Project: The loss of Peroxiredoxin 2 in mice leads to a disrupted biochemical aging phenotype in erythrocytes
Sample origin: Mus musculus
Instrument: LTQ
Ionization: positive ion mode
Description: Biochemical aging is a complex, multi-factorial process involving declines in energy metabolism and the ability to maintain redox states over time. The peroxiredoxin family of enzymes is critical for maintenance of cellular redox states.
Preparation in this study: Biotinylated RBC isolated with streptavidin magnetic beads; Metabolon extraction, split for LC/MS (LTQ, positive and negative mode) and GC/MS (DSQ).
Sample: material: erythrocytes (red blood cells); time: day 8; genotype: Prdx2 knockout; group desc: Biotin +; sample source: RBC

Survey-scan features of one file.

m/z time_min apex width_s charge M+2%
321.0 6.48 1.0e4 3 - -
319.4 6.48 7.1e3 3 - -
328.3 6.50 9.8e3 9 - -
129.2 6.51 3.2e4 29 - -
131.2 6.51 2.4e4 31 - -
126.2 6.51 2.3e4 2 - -
116.2 6.51 1.9e4 30 - -
412.3 6.51 1.5e4 4 - -
142.2 6.51 1.4e4 11 - -
141.2 6.51 1.8e4 28 - -
140.2 6.51 1.4e4 17 - -
156.2 6.53 1.5e4 20 - -
400.5 6.53 7.7e3 5 - -
368.5 6.53 1.2e4 8 - -
153.1 6.54 3.1e4 50 - -
363.0 6.54 7.1e3 4 - -
327.1 6.55 7.1e3 6 - -
127.2 6.56 4.0e4 23 - -
143.1 6.56 2.8e4 30 - -
377.4 6.56 1.3e4 1 - -
467.9 6.56 1.2e4 2 - -
312.2 6.56 1.0e4 9 - -
310.0 6.56 8.7e3 9 - -
402.5 6.57 8.6e3 6 - -
378.1 6.57 7.7e3 3 - -
805.9 6.59 1.0e4 7 - -
159.1 6.60 2.5e4 32 - -
805.4 6.61 9.6e3 3 - -
195.2 6.63 6.8e4 3 - -
378.0 6.64 7.5e3 3 - -
123.1 6.64 6.0e4 22 - -
410.1 6.64 7.2e3 13 - -
368.6 6.69 7.5e3 5 - -
409.5 6.72 7.0e3 4 - -
105.1 6.75 4.5e4 12 - -
103.2 6.75 3.7e4 3 - -
121.1 6.75 3.3e4 50 - -
115.2 6.75 2.7e4 27 - -
119.1 6.75 2.3e4 35 - -
117.1 6.75 2.1e4 27 - -
410.9 6.75 1.7e4 9 - -
113.2 6.75 1.2e4 28 - -
106.2 6.75 1.2e4 14 - -
120.2 6.75 1.2e4 7 - -
363.1 6.75 7.3e3 3 1 -
806.4 6.75 7.5e3 2 - -
411.4 6.77 1.7e4 13 - -
412.0 6.79 1.1e4 3 - -
195.2 6.80 3.8e4 17 - -
327.1 6.84 8.3e3 2 - -
259.1 6.85 7.0e3 23 - -
411.8 6.93 8.2e3 2 - -
128.2 6.94 2.5e4 2 - -
336.6 7.08 8.9e3 4 - -
411.5 7.13 1.3e4 8 - -
411.9 7.20 7.7e3 6 - -
411.0 7.31 9.3e3 18 - -
411.6 7.32 1.2e4 5 - -
336.3 7.44 8.3e3 2 - -
411.4 7.44 9.5e3 3 - -
